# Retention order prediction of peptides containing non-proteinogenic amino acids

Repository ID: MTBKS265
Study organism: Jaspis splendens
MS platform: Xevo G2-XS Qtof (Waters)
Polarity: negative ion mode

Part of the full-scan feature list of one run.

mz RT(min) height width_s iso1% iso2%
201.854 11.39 4.3e2 2 - -
145.929 11.39 3.6e2 2 - -
117.929 11.39 4.0e2 2 - -
102.934 11.40 6.3e2 1 - -
106.044 11.40 4.8e2 1 - -
234.827 11.40 4.7e2 1 - -
377.270 11.40 3.6e2 1 - -
384.163 11.41 3.5e2 0 - -
182.990 11.41 6.5e2 4 - -
145.922 11.41 3.1e2 1 - -
234.820 11.41 5.8e2 4 - -
637.152 11.41 3.3e2 2 62 -
184.867 11.41 4.9e2 1 - -
925.244 11.42 3.2e2 1 - -
178.844 11.42 4.1e2 2 - -
112.984 11.42 6.4e2 2 - -
179.001 11.42 4.5e2 2 - -
201.863 11.45 4.9e2 2 - -
145.926 11.45 4.1e2 4 - -
187.940 11.45 2.9e2 3 - -
145.051 11.45 2.7e2 2 - -
202.852 11.46 3.1e2 1 - -
201.858 11.46 6.4e2 2 - -
101.942 11.46 3.4e2 1 - -
199.807 11.46 3.3e2 1 - -
277.179 11.46 3.3e2 3 - -
145.922 11.46 4.0e2 1 - -
637.153 11.46 3.4e2 1 - -
199.852 11.47 4.8e2 1 - -
178.998 11.47 4.4e2 1 - -
178.842 11.47 3.1e2 2 - -
125.930 11.47 2.8e2 1 - -
117.929 11.47 3.9e2 1 - -
112.988 11.47 4.5e2 1 - -
228.854 11.47 3.8e2 1 - -
197.806 11.47 3.5e2 0 - -
713.179 11.48 3.8e2 1 - -
184.864 11.49 6.5e2 2 - -
234.821 11.49 6.3e2 2 - -
199.855 11.49 4.0e2 1 - -
925.238 11.49 3.0e2 1 74 -
713.190 11.49 3.4e2 1 - -
117.933 11.49 3.3e2 2 - -
297.252 11.50 4.4e2 1 - -
131.038 11.50 3.2e2 1 - -
198.872 11.50 3.8e2 0 - -
263.165 11.50 2.7e2 1 - -
637.148 11.50 3.8e2 2 - -
187.942 11.50 2.8e2 2 - -
179.001 11.50 4.6e2 2 - -
234.823 11.50 4.5e2 1 - -
234.816 11.51 4.0e2 1 - -
236.815 11.51 3.1e2 1 - -
199.859 11.51 3.8e2 1 - -
136.891 11.51 2.9e2 1 - -
228.858 11.51 4.2e2 1 - -
637.153 11.51 3.8e2 2 - -
145.926 11.52 5.2e2 1 - -
234.820 11.52 5.1e2 1 - -
145.928 11.53 5.8e2 1 - -
102.936 11.54 5.3e2 0 - -
106.047 11.54 3.7e2 1 - -
713.180 11.54 3.1e2 0 - -
197.813 11.54 3.0e2 1 - -
216.855 11.54 3.0e2 1 - -
178.840 11.54 2.9e2 2 - -
112.988 11.54 4.9e2 1 - -
637.168 11.54 3.3e2 1 - -
299.260 11.54 2.9e2 2 - -
202.858 11.54 3.5e2 1 - -
187.939 11.55 3.3e2 1 - -
134.898 11.55 5.2e2 3 - -
234.823 11.55 5.2e2 1 - -
234.818 11.55 6.3e2 1 - -
117.928 11.55 4.0e2 4 - -
637.145 11.55 3.1e2 1 - -
136.895 11.55 2.8e2 1 - -
102.932 11.55 5.3e2 2 - -
171.100 11.55 2.6e2 1 - -
98.937 11.56 6.1e2 2 - -
145.927 11.56 4.9e2 1 - -
277.188 11.56 2.7e2 2 - -
228.855 11.57 5.5e2 5 - -
106.040 11.57 5.5e2 1 - -
125.930 11.57 3.4e2 1 - -
201.861 11.57 6.5e2 2 - -
637.157 11.57 2.9e2 1 - -
713.171 11.57 2.7e2 1 - -
184.867 11.58 4.4e2 2 - -
202.862 11.58 3.4e2 1 - -
199.853 11.58 6.2e2 1 - -
178.998 11.58 4.2e2 2 - -
112.989 11.59 4.7e2 1 - -
134.889 11.59 3.1e2 1 - -
234.821 11.59 6.0e2 1 - -
117.019 11.59 3.3e2 2 - -
234.817 11.59 3.7e2 1 - -
361.059 11.59 2.8e2 1 - -
183.858 11.60 3.2e2 1 - -
637.148 11.60 2.9e2 2 - -
178.845 11.60 2.7e2 1 - -
178.998 11.60 4.4e2 2 - -
182.987 11.60 4.0e2 2 - -
145.922 11.60 3.6e2 1 - -
182.992 11.60 5.0e2 1 - -
125.927 11.60 2.9e2 1 - -
228.851 11.61 4.4e2 3 - -
198.866 11.61 3.2e2 1 - -
112.986 11.61 5.1e2 1 - -
106.044 11.61 3.8e2 1 - -
114.934 11.61 3.4e2 1 - -
218.825 11.61 2.9e2 1 - -
202.854 11.62 2.8e2 1 - -
182.991 11.62 6.4e2 1 - -
112.988 11.63 4.2e2 0 - -
173.122 11.63 2.9e2 1 - -
98.941 11.63 4.6e2 1 - -
134.898 11.63 3.9e2 1 - -
176.845 11.63 3.4e2 2 - -
199.853 11.64 5.0e2 1 - -
182.988 11.64 3.9e2 3 - -
234.820 11.64 6.5e2 4 - -
117.931 11.64 3.7e2 2 - -
142.931 11.64 3.2e2 1 - -
102.929 11.64 4.8e2 1 - -
713.190 11.64 4.2e2 1 - -
377.272 11.64 3.1e2 0 - -
184.863 11.64 5.0e2 5 - -
202.858 11.64 3.5e2 1 - -
197.807 11.65 2.8e2 2 - -
637.150 11.65 4.4e2 2 - -
179.000 11.65 4.6e2 2 - -
101.937 11.66 6.5e2 1 - -
101.944 11.66 5.8e2 1 - -
198.870 11.66 4.2e2 3 - -
117.930 11.66 4.9e2 1 - -
112.986 11.66 6.1e2 1 - -
925.218 11.67 3.9e2 1 - -
102.938 11.67 3.4e2 1 - -
134.900 11.67 3.4e2 1 - -
134.895 11.67 6.4e2 3 - -
136.890 11.67 3.0e2 1 - -
199.850 11.68 5.6e2 1 - -
184.868 11.68 4.3e2 2 - -
182.993 11.68 3.8e2 2 - -
178.841 11.68 3.1e2 2 - -
98.942 11.68 4.8e2 1 - -
106.040 11.68 3.9e2 1 - -
925.236 11.69 3.4e2 1 - -
199.858 11.69 4.6e2 1 - -
112.986 11.69 5.7e2 1 - -
145.923 11.69 4.0e2 5 - -
228.855 11.69 5.4e2 2 26 -
135.902 11.69 3.5e2 1 - -
117.926 11.69 2.8e2 2 - -
178.999 11.70 3.7e2 1 - -
198.863 11.70 3.3e2 0 - -
637.155 11.70 4.4e2 1 32 -
202.857 11.70 3.0e2 1 - -
145.930 11.70 3.0e2 1 - -
236.818 11.70 2.8e2 3 - -
714.200 11.70 2.8e2 1 - -
234.821 11.70 5.3e2 2 - -
925.246 11.70 2.8e2 2 50 -
184.863 11.70 3.9e2 1 - -
89.024 11.70 2.8e2 1 - -
134.897 11.71 3.3e2 1 - -
187.941 11.71 3.6e2 1 - -
106.040 11.71 5.0e2 1 - -
198.871 11.71 3.2e2 1 - -
125.931 11.71 3.2e2 2 - -
117.929 11.71 4.3e2 1 - -
713.182 11.72 3.8e2 2 - -
117.019 11.72 3.2e2 2 - -
218.827 11.72 2.7e2 2 - -
112.984 11.72 4.3e2 2 - -
195.812 11.72 2.9e2 1 - -
234.826 11.72 5.1e2 1 - -
277.179 11.72 2.6e2 1 - -
182.985 11.72 4.1e2 1 - -
134.894 11.73 6.2e2 2 - -
234.817 11.73 5.0e2 1 - -
99.934 11.73 3.5e2 1 - -
637.148 11.73 4.5e2 1 - -
101.940 11.73 6.3e2 1 - -
182.991 11.73 5.4e2 1 - -
102.929 11.73 3.6e2 2 - -
202.862 11.73 3.8e2 2 - -
117.922 11.73 2.8e2 1 - -
199.849 11.74 3.8e2 1 - -
178.845 11.74 2.6e2 1 - -
228.856 11.74 3.9e2 1 - -
187.945 11.74 3.5e2 1 - -
144.880 11.74 2.9e2 1 - -
117.929 11.75 3.7e2 1 - -
244.849 11.75 2.8e2 2 - -
184.867 11.75 5.0e2 3 - -
179.001 11.75 3.5e2 1 - -
198.863 11.75 2.7e2 1 - -
182.989 11.75 4.6e2 1 - -
125.929 11.75 2.7e2 2 - -
713.186 11.75 2.7e2 1 - -
117.933 11.76 3.5e2 1 - -
178.997 11.76 3.1e2 1 - -
637.154 11.76 3.9e2 0 - -
117.927 11.77 3.7e2 1 - -
134.899 11.77 6.1e2 0 - -
198.866 11.77 5.2e2 1 - -
184.865 11.77 4.4e2 1 - -
134.894 11.78 3.9e2 1 - -
201.870 11.78 3.8e2 1 - -
199.850 11.79 5.1e2 1 - -
182.996 11.79 3.2e2 1 - -
187.943 11.79 4.9e2 2 - -
637.151 11.79 4.1e2 2 - -
178.997 11.79 3.0e2 1 - -
142.884 11.79 2.8e2 1 - -
117.931 11.80 3.6e2 2 - -
199.852 11.80 5.9e2 3 - -
184.865 11.80 6.3e2 1 - -
234.828 11.80 4.1e2 1 - -
179.006 11.80 3.5e2 1 - -
195.812 11.80 2.8e2 1 - -
145.925 11.80 5.1e2 4 - -
178.842 11.81 2.9e2 3 - -
184.872 11.81 3.8e2 1 - -
89.025 11.81 3.4e2 1 - -
184.862 11.81 3.0e2 1 - -
236.818 11.81 4.0e2 2 - -
255.070 11.81 2.7e2 1 - -
112.986 11.82 6.1e2 1 - -
228.853 11.82 6.2e2 1 - -
713.195 11.82 3.0e2 1 - -
184.865 11.82 5.7e2 2 - -
106.041 11.82 4.6e2 1 - -
182.984 11.82 3.1e2 1 - -
117.925 11.82 2.9e2 1 - -
216.860 11.82 2.8e2 1 - -
202.866 11.83 3.2e2 1 - -
197.809 11.83 3.0e2 1 - -
117.929 11.83 4.8e2 3 - -
198.864 11.83 4.3e2 1 - -
134.898 11.83 3.8e2 1 - -
235.823 11.83 3.5e2 1 - -
114.935 11.84 3.0e2 1 - -
187.940 11.84 3.0e2 4 - -
116.940 11.84 2.9e2 1 - -
228.854 11.84 5.9e2 3 - -
637.142 11.84 3.2e2 1 - -
199.848 11.85 3.5e2 2 - -
112.989 11.85 5.4e2 1 - -
182.986 11.85 4.2e2 2 - -
234.824 11.85 6.0e2 3 - -
117.925 11.85 4.0e2 1 - -
145.924 11.85 3.4e2 2 - -
228.867 11.85 3.7e2 1 - -
637.150 11.86 4.0e2 3 27 -
713.185 11.86 2.8e2 2 - -
182.996 11.86 4.7e2 0 - -
101.943 11.86 3.8e2 1 - -
134.893 11.86 4.7e2 1 - -
134.897 11.86 6.2e2 1 - -
106.040 11.87 4.6e2 0 - -
145.930 11.87 3.8e2 2 - -
184.862 11.87 4.6e2 1 - -
97.931 11.87 2.8e2 1 - -
236.818 11.88 3.6e2 1 - -
145.922 11.88 2.8e2 1 - -
198.867 11.88 5.1e2 1 - -
114.935 11.88 2.7e2 1 - -
228.854 11.89 5.8e2 1 - -
98.943 11.89 4.7e2 1 - -
178.999 11.89 3.4e2 1 - -
117.930 11.89 6.4e2 2 - -
184.865 11.89 5.0e2 1 - -
202.864 11.90 3.0e2 1 - -
101.942 11.90 6.4e2 1 - -
182.998 11.90 3.4e2 1 - -
184.861 11.90 4.0e2 2 - -
184.869 11.90 5.0e2 3 - -
713.182 11.90 2.9e2 2 - -
184.871 11.91 4.3e2 1 - -
178.997 11.91 3.6e2 1 - -
228.850 11.91 2.8e2 4 - -
134.898 11.92 3.7e2 1 - -
145.924 11.92 4.0e2 1 - -
106.041 11.92 2.7e2 1 - -
234.817 11.92 5.5e2 0 - -
142.929 11.92 3.0e2 1 - -
919.730 11.92 2.9e2 1 - -
178.845 11.93 4.8e2 0 - -
228.857 11.93 6.0e2 2 - -
198.865 11.93 4.9e2 1 - -
182.989 11.93 4.8e2 3 - -
102.942 11.93 2.8e2 1 - -
144.883 11.93 2.7e2 1 - -
145.927 11.93 5.7e2 3 - -
184.865 11.94 5.5e2 4 - -
112.988 11.94 4.4e2 3 - -
234.821 11.94 4.5e2 2 - -
117.931 11.94 3.3e2 2 - -
187.942 11.97 3.2e2 4 - -
198.863 11.97 3.7e2 1 - -
228.864 11.97 3.8e2 1 - -
125.930 11.97 2.8e2 2 - -
202.858 11.97 3.5e2 3 - -
234.817 11.97 2.8e2 1 - -
117.928 11.98 3.5e2 2 - -
112.985 11.98 5.0e2 1 - -
637.149 11.99 2.7e2 1 - -
199.851 11.99 6.4e2 2 - -
102.938 12.00 3.2e2 1 - -
713.182 12.00 3.1e2 1 - -
218.826 12.00 2.9e2 1 - -
102.932 12.00 6.6e2 1 - -
179.000 12.00 3.7e2 1 - -
637.156 12.01 4.4e2 1 - -
112.990 12.01 3.4e2 1 - -
125.929 12.01 2.8e2 1 - -
145.923 12.01 3.4e2 1 - -
117.928 12.02 4.7e2 1 - -
145.931 12.02 3.1e2 2 - -
199.858 12.02 3.4e2 1 - -
179.006 12.02 3.3e2 1 - -
202.856 12.02 3.9e2 1 - -
199.853 12.03 4.0e2 1 - -
234.822 12.03 6.2e2 1 - -
145.925 12.03 3.9e2 1 - -
106.042 12.03 5.4e2 1 - -
182.988 12.03 5.1e2 2 - -
228.850 12.04 3.2e2 1 - -
145.928 12.04 4.3e2 1 - -
179.000 12.04 3.7e2 1 - -
117.927 12.04 4.9e2 2 - -
187.943 12.04 3.7e2 2 - -
102.938 12.04 2.9e2 1 - -
265.126 12.04 3.4e2 1 - -
112.986 12.05 6.3e2 2 - -
106.042 12.05 4.6e2 1 - -
637.149 12.05 3.5e2 1 - -
197.813 12.05 2.6e2 1 - -
228.854 12.06 6.2e2 2 - -
925.242 12.06 3.3e2 1 - -
198.865 12.06 3.1e2 1 - -
102.935 12.06 5.2e2 1 - -
228.859 12.06 5.8e2 1 - -
134.894 12.06 4.8e2 1 - -
199.851 12.06 4.7e2 1 - -
145.920 12.07 2.6e2 1 - -
182.993 12.07 3.4e2 1 - -
637.157 12.07 3.3e2 1 - -
131.037 12.08 2.7e2 1 - -
145.926 12.08 5.0e2 1 - -
134.896 12.09 4.4e2 1 - -
182.990 12.09 5.1e2 1 - -
637.169 12.09 3.0e2 1 61 -
228.851 12.10 4.6e2 1 - -
89.027 12.10 3.2e2 1 - -
125.927 12.10 2.9e2 2 - -
106.038 12.10 4.5e2 0 - -
234.822 12.11 6.4e2 1 - -
184.865 12.11 5.5e2 3 - -
265.131 12.11 3.8e2 1 - -
199.851 12.12 5.5e2 3 - -
182.988 12.12 5.0e2 2 - -
228.863 12.12 4.1e2 1 - -
179.001 12.12 3.3e2 1 - -
145.920 12.12 2.8e2 1 - -
202.859 12.12 3.1e2 1 - -
106.042 12.13 5.0e2 1 - -
117.929 12.13 3.4e2 1 - -
228.857 12.13 5.3e2 2 - -
102.935 12.13 3.9e2 1 - -
112.985 12.13 5.3e2 2 - -
637.152 12.13 3.1e2 2 - -
184.860 12.13 3.8e2 1 - -
234.824 12.14 5.5e2 1 - -
638.156 12.14 3.0e2 2 - -
713.190 12.14 2.9e2 2 59 -
145.053 12.15 4.0e2 1 - -
89.023 12.15 3.1e2 1 - -
201.854 12.15 4.2e2 1 - -
145.923 12.15 4.8e2 1 - -
184.865 12.15 4.5e2 2 - -
117.928 12.15 3.5e2 2 - -
134.895 12.16 4.3e2 3 - -
102.933 12.16 5.8e2 1 - -
199.851 12.16 5.8e2 1 - -
202.856 12.16 3.0e2 0 - -
125.931 12.16 3.7e2 1 - -
244.849 12.17 3.0e2 1 - -
198.870 12.17 2.7e2 2 - -
198.862 12.17 3.3e2 2 - -
339.205 12.17 2.7e2 1 - -
145.929 12.17 5.0e2 3 - -
99.937 12.17 2.7e2 1 - -
112.987 12.17 5.7e2 1 - -
228.854 12.18 6.5e2 1 - -
117.931 12.18 3.9e2 1 - -
216.856 12.18 3.3e2 1 - -
